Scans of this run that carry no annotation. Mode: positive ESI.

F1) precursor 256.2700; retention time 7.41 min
144.1715 100
238.1686 60
238.1588 57
198.1337 55
199.1358 51
144.1802 46
155.0855 44
185.1228 37
188.1236 36
227.1708 33
213.1525 31
212.1474 29
226.0725 29
226.1544 29
172.1185 28
145.1776 27
171.1096 27
71.0942 23
71.0885 23
130.0751 22
136.0796 21
100.1119 20
199.1471 20
113.1004 19
184.1121 19
133.0677 17
179.0835 17
197.0433 17
129.0785 16
200.1422 16
197.1456 16
199.1240 16
193.8790 15
93.0697 14
159.0462 14
197.0958 14

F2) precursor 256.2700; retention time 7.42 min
199.1382 100
144.1769 98
185.1219 89
133.0423 68
210.1276 56
71.0967 53
71.0874 48
173.0656 45
144.1643 45
57.0712 37
227.1691 36
136.0517 35
115.0572 33
241.1516 33
187.1128 29
145.1776 28
200.1358 27
212.1482 25
95.0864 24
173.1016 24
155.1201 23
171.1018 23
192.1084 23
212.0491 23
239.0823 23
239.1860 23
216.0349 22
152.1600 21
198.0947 21
107.0860 20
114.0962 20
160.1187 20
204.0924 20
224.0867 19
227.0141 19
81.0657 19

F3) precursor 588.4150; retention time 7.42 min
570.3218 100
103.0852 90
117.0915 87
485.0683 72
141.0916 63
547.2598 63
249.1944 62
183.1182 59
206.1497 56
580.3985 54
400.1182 53
435.1642 53
546.2569 53
59.0486 51
471.1697 51
236.1561 50
238.0965 50
403.1142 50
539.2015 50
83.0873 49
223.0894 46
411.0479 44
103.0752 43
123.0466 43
365.1554 43
566.8188 43
571.2540 43
571.3403 43
295.2159 41
270.0562 38
352.9912 38
422.2295 38
432.0808 38
485.0529 38
512.8449 38
161.1194 37

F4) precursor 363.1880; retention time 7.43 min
149.0242 100
121.0310 41
233.1441 40
275.2009 40
175.1509 39
207.0627 28
134.0965 26
305.1214 25
159.1242 25
205.1096 24
263.1534 24
304.1469 23
140.0956 21
65.0442 20
345.1995 19
182.0157 18
189.0629 18
81.0723 17
183.1084 17
346.1999 17
217.2033 17
247.1591 17
319.1765 16
96.0936 15
129.1080 15
151.0455 15
230.0456 15
232.1256 15
298.1850 15
112.0427 15
150.9045 15
220.1421 15
305.2003 15
276.2797 14
180.0932 14
215.0959 14

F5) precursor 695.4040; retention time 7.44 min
361.1869 100
370.1816 87
607.7858 69
545.4354 61
633.1496 52
296.1600 51
491.1784 41
635.3016 41
403.2364 38
117.0957 35
265.1161 33
414.1940 33
392.1860 32
650.2410 32
205.0573 31
649.2958 29
414.1419 27
651.8646 27
397.2238 26
482.2356 26
678.3317 26
133.0529 25
311.1294 25
365.0694 25
367.1677 25
388.1876 25
411.1992 25
494.2268 25
645.4533 25
276.0764 24
331.0945 24
346.2322 24
357.0574 24

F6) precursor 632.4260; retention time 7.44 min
161.1192 100
139.0412 72
614.4880 66
615.4442 59
432.2267 52
205.1451 50
219.1559 38
89.0605 36
115.0760 35
103.0787 34
581.1550 34
389.8452 33
517.2064 31
614.2383 31
269.0888 29
87.0439 27
216.1811 27
562.3387 27
616.2549 27
107.0934 26
281.1937 25
295.1287 25
627.7964 25
306.1759 24
360.0685 24
535.4890 24
177.1160 23
430.6569 23
175.1342 23
435.2939 23
433.0249 22
504.7168 22
524.7058 22
595.2653 22
470.0797 21
516.1738 21

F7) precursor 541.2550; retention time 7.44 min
237.1186 100
541.2546 28
384.2043 27
237.1035 25
293.1781 22
231.0954 14
87.0462 13
141.0656 13
452.2533 11
238.1163 10
301.1719 9
159.0832 9
209.1221 8
523.2583 8
117.0546 8
417.1114 8
395.1770 7
499.4698 7
331.9762 6
104.1124 6
428.0269 6
299.1563 6
492.7411 6
231.1086 6
323.1171 6
470.2809 6
494.2343 6
505.3269 5
411.2725 5
265.1798 5
437.7340 5
95.0854 5
451.2466 5

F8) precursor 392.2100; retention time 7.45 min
204.1364 100
269.1923 55
351.1488 53
357.2560 50
225.1083 48
148.0735 46
315.1622 37
250.1029 36
260.1998 35
247.2180 34
337.1275 34
267.1186 33
357.1670 33
159.0402 32
195.9976 32
168.1412 31
293.0419 31
305.1484 30
217.0959 29
250.1179 29
148.0800 28
164.9993 28
346.1874 28
125.0630 27
153.0261 27
192.0624 26
205.1281 26
354.3957 26
105.0326 25
140.0366 25
155.0130 25
290.8667 25
138.0219 24
182.0907 24
273.1374 24
290.1646 23

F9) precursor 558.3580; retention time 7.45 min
87.0473 100
530.2726 73
237.1166 69
293.1791 64
399.7127 60
409.8332 59
540.2584 51
101.0604 44
419.2873 42
339.1607 39
243.1752 36
312.0301 36
247.1582 36
459.1692 34
393.2256 33
391.2209 32
487.6588 32
59.0536 31
476.2189 31
261.1792 30
247.0722 28
519.1526 28
209.1162 27
142.0753 26
153.0224 25
515.3394 24
439.0996 23
493.0325 23
107.0825 21
220.1044 21
323.0705 21
235.0636 21
541.2166 21

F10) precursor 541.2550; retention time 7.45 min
237.1187 100
237.1085 65
209.1183 54
541.2512 31
296.2537 30
293.1698 29
265.1094 28
141.0658 27
266.1112 26
523.4302 19
87.0471 19
462.2740 18
295.2437 18
295.2545 18
480.3732 17
395.1743 17
496.2071 16
312.2581 13
293.1848 13
460.1979 12
312.2704 12
159.0830 11
154.1290 11
318.2556 11
89.0578 11
461.1322 11
444.6684 10
370.1312 10
175.1143 10
350.2684 10
238.1192 9
136.0473 9
118.0932 8
398.9455 8
454.1227 8
97.0714 8

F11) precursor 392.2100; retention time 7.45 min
278.2151 100
377.1427 60
379.2659 42
335.1962 35
247.1335 33
376.2513 30
351.1535 30
100.0403 30
351.1430 29
124.0809 27
352.1483 27
145.0538 26
279.1676 26
149.0267 25
279.2121 25
392.2102 24
349.2440 23
168.0664 22
378.1472 22
105.0302 20
211.1064 20
233.1379 20
317.2182 20
118.0655 19
236.1368 19
335.2348 18
334.0851 18
352.7171 18
83.0829 17
277.0464 17
123.0809 17
310.8672 17
250.1334 16
292.1762 16
137.0667 15
148.0531 15

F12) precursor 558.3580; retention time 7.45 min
87.0439 100
101.0620 83
339.0216 83
237.0997 79
101.1183 70
317.1232 70
237.1181 62
173.0858 62
157.1343 61
442.2563 56
123.1222 54
541.2684 52
294.1800 51
542.6344 51
517.1472 47
293.1737 46
461.1544 46
461.2300 44
209.0862 43
459.1737 43
500.2732 43
260.0652 42
367.0514 42
409.1635 42
473.7273 42
349.1213 41
186.0848 38
250.1859 38
316.7544 38
468.7384 38
238.1053 37
364.1570 35
424.1719 35

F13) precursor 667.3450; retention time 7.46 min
265.1162 100
305.1070 49
333.1646 47
265.1045 36
220.1446 34
363.2390 34
387.1841 34
451.2126 34
627.3189 33
636.2573 32
607.3009 30
525.0714 28
623.3661 28
447.4661 26
453.1212 26
656.3682 25
97.0296 23
147.1211 22
497.1677 22
114.0988 22
213.0358 22
522.7275 22
247.0579 21
359.2633 21
371.7046 21
435.1955 21
458.2891 21
569.1548 21
643.2056 21
147.0327 20
355.1433 20
465.0513 20
638.3173 20

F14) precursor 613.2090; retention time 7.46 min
497.1409 100
193.0461 71
318.1561 67
193.0548 61
449.2951 59
224.0919 53
215.1405 47
596.4581 46
351.1374 43
386.8730 42
508.2836 41
254.2102 40
391.1589 39
569.3118 39
493.1057 37
90.0657 36
585.1698 36
373.1430 35
443.1724 35
305.2373 34
554.1755 34
571.5005 34
375.1613 33
147.1066 30
239.1847 30
332.0926 30
345.1541 30
552.3839 30
577.3495 30
123.0788 29
158.0265 29
211.1505 29
231.1419 29
456.1855 29
515.2613 29
576.1902 29

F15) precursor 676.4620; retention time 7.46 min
103.0759 100
117.0927 66
219.1616 61
147.1022 50
477.5521 50
617.3101 48
365.1406 47
635.0804 46
101.0640 43
327.1606 41
595.3040 41
676.4695 41
161.1183 40
496.0690 37
365.2552 35
638.6587 35
658.2967 35
205.1566 33
463.3354 33
514.2698 32
528.7518 32
223.1536 31
473.2412 31
157.0512 30
191.1060 30
348.2183 30
383.2544 30
400.2196 30
641.2477 30
373.1436 29
649.3753 28

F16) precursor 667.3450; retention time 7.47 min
667.3549 100
333.1671 8
591.2326 8
584.4283 8
450.2200 8
646.8613 8
215.1026 5
581.2855 5
538.2327 5
395.2127 4
420.2267 4
446.2377 4
485.2319 4
607.3409 4
302.1976 4
473.1208 4
217.1028 4
223.1644 4
466.2459 3
157.0482 3
626.7547 3
650.3304 3
144.0731 3
629.9490 3
350.0971 3
403.0833 3
563.0770 3
624.3432 3
311.1361 2
583.2382 2
592.1741 2
265.1095 2
328.1185 2
349.2594 2
421.2348 2
516.8766 2

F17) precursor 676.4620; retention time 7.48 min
219.1618 100
205.1485 61
103.0747 58
161.1185 57
115.0752 42
103.0807 41
524.7316 40
384.2826 36
659.3597 30
478.8802 29
147.1000 27
555.0858 26
541.7559 24
617.3294 23
161.1235 22
532.6857 22
123.0511 21
596.1250 21
659.4305 21
620.2390 21
549.3652 20
657.4191 20
512.5388 20
490.0790 19
467.2169 18
529.9387 18
529.1552 18
335.2441 17
400.1703 17
583.7881 17
641.2654 17
206.1441 17
660.4644 16
548.1044 15
659.4120 15
667.7673 15

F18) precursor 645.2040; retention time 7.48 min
207.0677 100
473.9618 77
117.0549 70
189.0485 66
277.0846 64
413.1170 64
413.1328 62
471.1480 58
422.1497 55
265.1101 53
559.1156 52
131.0750 51
393.1563 50
358.1661 46
97.0307 41
149.0354 41
471.1841 40
395.1040 39
617.2874 39
368.1297 37
577.7565 37
569.1666 36
99.0110 35
247.1108 34
453.1659 34
523.2422 32
252.0946 31
485.1875 31
500.1955 31
233.1418 30
628.3958 30
563.0993 29
418.1497 27
538.2710 27
101.0587 26
101.0643 26

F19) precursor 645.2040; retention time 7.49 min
453.1746 100
265.1137 60
305.0800 58
413.1221 54
87.0440 50
101.0625 45
562.2101 40
542.3152 37
310.9840 36
561.6973 34
131.1077 33
573.2708 33
205.1138 31
601.2655 27
645.2055 25
628.2303 24
157.0564 23
588.3273 23
357.2121 22
591.0783 22
454.1531 21
205.1447 21
227.0651 21
259.0540 21
607.3125 21
609.2926 21
251.1966 19
458.2057 19
389.1555 18
443.2415 18
624.8715 18
307.1592 18
610.2300 18
373.1459 17
381.1216 17
569.2947 17

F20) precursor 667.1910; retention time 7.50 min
265.1093 100
365.1674 90
279.0777 59
365.3391 49
497.1138 37
639.3409 36
159.1066 33
383.1717 33
638.3349 33
402.4638 31
102.0682 29
558.0033 29
650.3110 29
368.1367 28
385.0844 27
344.1509 26
459.0121 26
602.3219 26
462.2042 25
270.1143 25
397.2108 24
404.2215 24
640.8293 24
343.2269 23
440.7433 23
367.0886 22
484.2721 22
133.0996 21
354.9394 21
474.1695 21
184.1682 21
239.1132 21
462.7591 21
649.3649 21
402.1528 20
443.1541 20

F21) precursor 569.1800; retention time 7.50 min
569.1868 100
247.0935 17
416.6857 14
303.1825 13
139.0875 12
209.1577 10
207.0623 8
156.0829 7
269.1012 7
422.7295 7
429.2297 7
111.0495 7
561.3059 6
331.0612 6
326.0948 6
428.7067 6
441.1499 6
310.2553 6
265.1033 5
173.0870 5
340.1700 5
141.0561 5
425.6540 5
252.1384 5
411.3177 5
471.2151 5
520.8038 5
532.8556 5
197.0959 5
339.1695 5
359.1128 5
383.1604 5
513.2592 5
540.7395 5
550.2715 5
277.0726 4

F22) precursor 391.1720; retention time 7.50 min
377.1336 100
293.2346 42
361.1967 33
303.2079 32
247.1468 31
241.1400 24
301.1662 24
191.1023 22
355.2118 22
149.0238 22
280.1671 21
322.0963 21
350.1864 20
96.0480 19
356.2515 19
69.0699 18
331.1962 18
351.1610 17
197.0622 17
279.1744 17
268.1868 16
154.1288 16
261.0823 16
305.0955 16
331.1779 16
121.1010 15
351.0045 15
351.1320 15
240.0844 14
336.1224 14
351.0487 14
100.1130 14
206.1201 14
267.8683 14
310.0226 14
98.0608 13

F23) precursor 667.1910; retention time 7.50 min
667.1978 100
265.1076 16
612.6766 13
215.1010 7
327.1817 6
650.3134 6
189.0510 6
345.1567 5
553.2328 5
412.0905 5
519.1857 5
594.7603 5
639.8300 4
638.8361 4
536.1010 4
651.0681 4
307.1904 4
339.1920 4
513.2731 4
189.1251 4
486.1848 4
535.2812 4
404.1179 4
328.1396 4
439.4865 4
235.0966 4
535.6868 4
443.1258 3
581.1259 3
354.1118 3
486.2553 3
606.3431 3
575.2675 3
413.1298 3
464.1695 3
498.0171 3

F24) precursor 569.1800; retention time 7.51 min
149.0320 100
355.0848 78
561.2575 76
247.1089 58
207.0608 51
511.1574 50
313.1100 48
235.1563 47
247.0959 43
213.0595 37
288.1090 37
171.0150 36
534.2846 36
238.1785 35
422.2512 33
103.0791 32
220.0279 30
470.2413 30
534.3177 30
99.9908 29
99.0876 27
235.0840 27
348.7968 27
529.2000 26
482.0406 25
543.3004 25
552.7945 25
112.1131 24
153.0848 24
237.1380 24
319.1013 24
383.1862 24
513.8156 24
403.1404 23

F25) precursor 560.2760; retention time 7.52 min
551.2856 100
531.3085 98
543.3139 96
520.2958 95
531.7626 95
543.2919 91
519.2578 75
498.2318 74
530.7493 72
337.1770 70
447.2898 68
479.1519 68
516.2929 68
458.2389 67
93.9696 63
437.8456 61
368.0984 60
209.0814 56
443.2544 56
299.1377 54
157.0724 53
209.0553 53
315.1649 51
364.9334 49
461.1330 47
520.2238 47
543.3499 47
158.0113 46
230.1589 46
531.2791 46
538.3120 46
551.7964 46
160.1123 44
245.1461 44
387.2342 44
407.1284 44

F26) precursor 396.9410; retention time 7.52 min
137.0606 100
357.1657 30
357.1784 10
109.0653 9
248.9436 7
123.0423 5
138.0658 5
161.0552 4
133.0282 4
105.0407 3
211.0925 3
110.0405 3
253.0872 3
381.7076 3
161.0632 3

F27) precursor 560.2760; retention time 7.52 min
551.3154 100
330.8934 86
294.1022 79
298.1239 72
219.1663 65
531.7779 61
140.0807 58
436.0928 58
383.2097 56
207.0813 54
241.0951 54
323.2292 54
543.2765 54
531.2751 53
543.2078 53
171.1062 49
511.3114 49
305.1721 47
172.0870 46
295.1863 46
157.1109 44
363.1582 44
279.1000 42
341.1750 42
377.1565 42
389.1582 42
443.2681 42
519.1873 42
311.1920 40
441.1663 40
502.1270 40
454.1071 39
502.2295 39
551.2938 39
551.7908 39

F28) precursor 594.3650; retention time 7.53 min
539.2017 100
482.7216 94
586.3091 84
576.3057 78
229.0522 75
399.1104 66
549.2947 63
247.1759 61
350.1268 61
283.1497 60
195.0926 57
447.2519 54
207.0770 52
496.2645 52
301.0826 51
488.2517 51
283.2435 49
327.1657 49
461.1421 49
178.1273 48
321.1225 48
274.1926 46
265.0421 45
339.0949 43
550.1710 43
127.0720 42
577.1011 42
247.1466 40
279.1253 40
444.2793 40
469.1529 40
568.2809 40
186.1240 39
475.2523 39

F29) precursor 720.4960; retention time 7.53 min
147.1032 100
191.1351 76
205.1438 67
117.0939 67
115.0801 48
162.1169 39
189.1279 39
264.2064 35
89.0581 34
295.0445 33
457.2178 33
440.7762 32
564.2110 30
675.3881 30
651.0573 29
133.0843 27
311.1302 25
400.1950 25
235.1651 24
465.1644 24
225.0428 23
701.7097 23
269.0841 23
434.2255 23
702.4451 23
59.0483 22
472.2115 22
545.2554 22
187.1225 21
384.9992 21
455.2564 21
307.2092 20
369.1697 20
565.9688 20
293.2097 20
582.0834 20

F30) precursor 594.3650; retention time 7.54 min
594.3720 100
578.2314 38
367.2406 27
461.3853 26
272.1764 24
193.1270 23
473.4691 21
383.1959 20
421.1006 18
229.0410 18
392.1886 17
163.0793 17
472.2350 16
560.3088 14
586.2906 14
184.1662 14
495.2306 13
585.8251 13
207.0607 13
425.1147 13
455.0489 13
239.0638 12
396.2413 12
551.0742 12
255.0707 12
288.1693 12
431.1081 12
553.0239 12
554.2019 12
205.0801 11
483.2274 11
525.2770 11
549.1917 11
510.0440 11
557.2449 11
586.1525 11

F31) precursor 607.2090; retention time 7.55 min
435.1051 100
315.0515 91
507.2027 76
507.2220 74
187.1017 64
207.0671 64
402.9411 58
173.0844 56
355.0865 54
149.0346 51
508.2102 50
269.0811 49
325.1549 49
561.2186 46
229.0467 44
284.8789 43
348.1773 41
349.1861 40
447.1732 40
545.1696 40
315.0665 39
89.0656 38
169.0859 38
141.0759 37
229.1656 37
242.1549 37
323.9099 37
458.2479 37
353.1140 33
430.3134 33
465.7751 33
310.0587 32
519.2149 32
358.6638 31
430.2925 31
477.1214 31

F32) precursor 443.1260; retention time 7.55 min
214.1443 100
232.1573 38
178.1219 31
171.0776 23
386.1668 18
402.1926 15
310.2024 13
425.2042 12
209.0695 12
183.1799 11
167.1171 11
384.2125 11
114.0914 11
143.0717 11
153.0881 10
251.0593 10
167.0791 9
215.1493 9
234.0769 9
425.1797 9
244.1538 8
313.2065 8
398.2165 8
148.1148 7
166.1242 7
245.2012 7
247.0507 7
267.1552 7
357.2383 7
381.2136 7
137.0644 7
153.0994 7
233.0528 7
415.2019 7
233.1504 6
316.1938 6

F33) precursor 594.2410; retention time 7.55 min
285.2325 100
421.0927 47
229.1083 45
265.1040 44
419.3369 44
298.0573 43
449.1917 43
215.0838 35
339.0548 35
229.0525 34
446.1985 32
537.2086 31
552.3018 31
559.3407 31
220.1740 30
313.1501 29
339.1209 29
149.0237 28
443.3220 28
191.1827 27
387.1965 27
472.0099 26
493.2364 26
305.0852 25
441.3010 24
121.0760 23
317.1251 23
350.2265 23
399.0968 23
450.7511 23
474.9169 22
485.1538 22

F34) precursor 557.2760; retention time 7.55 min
548.2780 100
332.2042 96
348.3528 75
305.1679 68
375.2181 67
120.0846 63
516.2397 63
289.1119 50
549.7918 49
548.7803 48
518.2487 46
229.0944 44
527.3482 44
421.6877 43
513.2782 42
355.0881 39
366.2584 39
382.0818 39
499.2072 38
335.2366 36
437.2590 36
173.0785 35
207.0703 35
208.0780 35
347.1118 33
410.1686 33
417.2236 33
443.1905 33
497.2937 33
502.1749 33
207.0564 32
225.0652 32
251.1150 32
284.1705 32
417.1087 32
469.2769 32

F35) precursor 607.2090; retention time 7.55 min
577.3293 100
508.2112 92
508.7547 91
297.0575 83
507.1829 75
311.0969 68
136.9888 65
393.1799 64
282.1835 62
413.1234 62
355.0776 61
229.0432 58
435.1021 58
273.1661 52
131.0927 51
450.1801 47
564.2803 44
329.1733 43
477.0867 40
252.1224 39
466.1754 38
588.5632 38
358.1667 36
361.2262 36
301.0828 35
149.0341 34
199.0988 34
572.3367 34
277.1353 32
399.1571 32
451.7890 32
484.2281 32
566.1357 32
261.1864 31

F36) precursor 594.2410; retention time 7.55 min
423.2202 100
368.2343 85
560.3052 75
217.1611 42
495.2781 41
419.3391 40
547.3697 40
114.0950 37
330.1860 37
549.2195 37
317.2385 37
207.0645 35
426.9247 34
556.7615 34
356.0948 33
495.1967 33
433.2330 30
452.3381 30
577.1929 29
317.2282 28
241.2071 27
375.0891 27
207.1693 26
282.0793 26
193.1597 25
267.1242 25
444.2006 25
543.7657 25
345.1470 24
370.2016 24
260.0163 23
262.0670 23
364.1860 23

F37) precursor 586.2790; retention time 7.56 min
237.1152 100
259.0894 74
237.1084 55
241.1016 52
259.0994 48
469.2739 48
267.1598 45
451.2552 43
186.0949 38
283.1704 38
395.1805 36
293.1646 34
452.2448 34
546.2971 34
293.1786 33
489.2585 30
412.1366 28
129.0244 27
149.1204 27
423.2101 27
499.2376 27
248.1642 25
333.1086 25
348.1650 25
466.2312 25
571.1107 25
270.1560 25
283.1255 25
244.0449 23
519.1791 21
546.0327 21
241.9633 20
304.1554 20
238.1078 20
259.1511 20
555.8433 20

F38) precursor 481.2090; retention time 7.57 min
122.1129 100
441.1895 87
463.2095 83
322.1615 65
385.2820 60
315.2103 57
227.0631 54
441.2453 54
246.1600 53
294.1753 53
253.1119 51
340.1750 51
205.0974 50
325.2578 50
446.2176 49
381.2205 46
419.2077 46
81.0690 43
276.8201 43
287.8545 40
339.1142 39
331.1383 37
342.2253 37
459.7801 37
299.2202 35
229.1982 33
232.1128 33
239.1445 33
399.2757 33
401.1494 33
440.1712 33
114.0837 32
322.0257 32
324.1735 32
328.1469 32
374.8138 32

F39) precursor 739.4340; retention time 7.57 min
739.4444 100
654.3889 5
265.1058 3
455.6923 3
712.2396 3
207.0667 3
731.0048 3
175.1047 2
658.0111 2
524.8818 2
722.4449 2
628.1487 2
582.3221 2
145.0497 2
642.2776 2
686.4139 2
699.1808 2
356.2559 2
423.1565 2
613.3184 2
629.8060 2
419.1797 2
562.7731 2
581.8221 2
532.1586 1
677.8812 1
678.2286 1
392.1743 1
640.2423 1
735.0081 1
223.1749 1
243.1227 1
420.1003 1
441.2065 1
734.6982 1
365.1361 1

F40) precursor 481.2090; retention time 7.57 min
348.2438 100
339.1181 80
423.1967 80
199.1634 68
441.2452 57
281.1753 54
236.1700 52
206.0822 50
219.1073 50
441.1931 48
445.2352 48
166.0954 42
319.2253 42
154.1181 40
235.1170 39
463.3608 36
195.0702 35
368.2479 33
423.0143 32
194.0818 31
224.1340 30
290.1561 30
300.1794 30
436.2065 30
259.1305 29
301.7422 29
436.2402 29
464.2386 29
128.0774 27
195.0254 27
219.1737 27
240.2538 27
453.2579 27
208.0700 26
242.1203 26
329.1711 26

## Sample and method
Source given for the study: cover crops
Preparation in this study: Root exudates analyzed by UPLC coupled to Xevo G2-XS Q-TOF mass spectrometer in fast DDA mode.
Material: root exudate
Dataset: CoverCrop RootExudates LCMS/MS DDA
Tags: cover crops
